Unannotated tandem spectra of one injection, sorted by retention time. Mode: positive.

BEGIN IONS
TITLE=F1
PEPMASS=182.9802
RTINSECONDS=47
159.969 100
177.984 18
113.942 17
115.978 16
141.960 15
97.945 15
177.948 13
113.955 12
182.983 12
159.938 11
END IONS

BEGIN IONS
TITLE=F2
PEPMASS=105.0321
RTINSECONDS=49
105.034 100
105.012 19
END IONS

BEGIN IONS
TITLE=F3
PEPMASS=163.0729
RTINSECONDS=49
105.034 100
106.035 47
105.012 41
158.992 26
END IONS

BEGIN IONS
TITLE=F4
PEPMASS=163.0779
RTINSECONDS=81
163.078 100
105.031 13
144.017 7
END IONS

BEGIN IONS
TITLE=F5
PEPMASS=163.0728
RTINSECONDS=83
163.073 100
105.031 49
END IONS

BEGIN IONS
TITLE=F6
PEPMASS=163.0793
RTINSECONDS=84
105.032 100
END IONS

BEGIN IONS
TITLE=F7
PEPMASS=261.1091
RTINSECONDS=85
261.109 100
261.054 12
261.020 5
END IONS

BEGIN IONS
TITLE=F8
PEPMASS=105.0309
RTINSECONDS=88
105.032 100
95.048 16
END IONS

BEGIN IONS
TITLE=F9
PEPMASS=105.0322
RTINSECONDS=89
105.033 100
105.014 33
END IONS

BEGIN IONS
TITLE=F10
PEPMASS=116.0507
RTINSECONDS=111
116.053 100
115.971 16
115.009 14
END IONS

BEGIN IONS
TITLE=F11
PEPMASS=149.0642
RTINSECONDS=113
149.063 100
105.037 13
82.039 4
87.071 1
105.922 1
END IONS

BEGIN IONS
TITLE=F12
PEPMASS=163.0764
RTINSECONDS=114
163.080 100
105.037 66
116.994 20
END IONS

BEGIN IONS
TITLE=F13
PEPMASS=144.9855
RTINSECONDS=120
144.982 100
121.966 28
122.007 21
142.996 20
105.033 18
102.976 12
END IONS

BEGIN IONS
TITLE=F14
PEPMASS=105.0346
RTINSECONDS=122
105.033 100
105.090 3
END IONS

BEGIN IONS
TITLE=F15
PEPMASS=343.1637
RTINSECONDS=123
163.079 100
163.047 11
164.081 11
105.036 10
313.213 3
164.054 2
149.062 2
283.005 2
105.006 2
END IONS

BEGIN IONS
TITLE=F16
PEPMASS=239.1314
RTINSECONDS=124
163.079 100
117.091 56
239.135 35
109.103 20
105.031 18
169.083 18
125.107 14
221.223 12
END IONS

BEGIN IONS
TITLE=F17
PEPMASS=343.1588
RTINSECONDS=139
163.076 100
105.034 14
164.079 11
164.058 4
107.038 3
END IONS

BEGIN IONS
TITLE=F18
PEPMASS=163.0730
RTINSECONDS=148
163.071 100
105.034 43
END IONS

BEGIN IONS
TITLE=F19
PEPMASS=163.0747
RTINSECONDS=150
105.033 100
106.034 21
END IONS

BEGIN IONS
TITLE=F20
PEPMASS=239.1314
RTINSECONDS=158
163.071 100
117.081 20
117.090 20
178.112 14
163.045 13
195.084 11
104.908 11
193.070 10
105.030 10
149.123 10
END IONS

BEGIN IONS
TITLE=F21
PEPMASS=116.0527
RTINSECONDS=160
116.051 100
75.022 11
93.035 11
END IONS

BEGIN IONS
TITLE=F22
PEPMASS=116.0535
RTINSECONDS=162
116.054 100
75.031 29
93.040 23
END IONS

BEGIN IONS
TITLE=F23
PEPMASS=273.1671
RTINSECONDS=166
273.167 100
271.161 6
247.089 6
219.025 2
254.205 2
269.337 2
END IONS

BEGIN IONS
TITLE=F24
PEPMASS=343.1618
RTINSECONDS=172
163.077 100
164.081 17
163.034 10
105.034 9
164.053 5
341.063 3
326.152 3
327.180 2
104.996 2
326.990 2
END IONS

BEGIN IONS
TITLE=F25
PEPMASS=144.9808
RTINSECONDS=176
121.963 100
121.931 34
106.008 29
128.074 24
126.092 23
END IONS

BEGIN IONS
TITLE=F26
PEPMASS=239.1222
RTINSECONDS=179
163.076 100
105.036 44
163.027 27
127.057 23
81.062 17
163.007 16
177.117 16
164.069 12
END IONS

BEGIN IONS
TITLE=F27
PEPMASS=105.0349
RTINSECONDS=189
105.034 100
104.924 11
105.013 8
END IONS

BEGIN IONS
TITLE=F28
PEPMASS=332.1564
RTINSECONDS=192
149.062 100
150.067 13
149.029 9
315.139 6
150.049 5
316.131 5
105.031 5
319.047 4
150.018 3
100.052 3
END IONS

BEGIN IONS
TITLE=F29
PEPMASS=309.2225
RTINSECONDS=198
309.222 100
117.088 63
175.129 24
175.113 24
115.074 20
233.159 16
259.160 14
193.141 12
251.146 12
291.253 11
END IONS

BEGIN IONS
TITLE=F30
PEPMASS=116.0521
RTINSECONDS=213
116.051 100
93.035 28
75.025 18
END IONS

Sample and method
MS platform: maXis
Study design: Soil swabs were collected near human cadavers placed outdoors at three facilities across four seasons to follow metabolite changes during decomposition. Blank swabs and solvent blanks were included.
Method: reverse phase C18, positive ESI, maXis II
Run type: blank
Title: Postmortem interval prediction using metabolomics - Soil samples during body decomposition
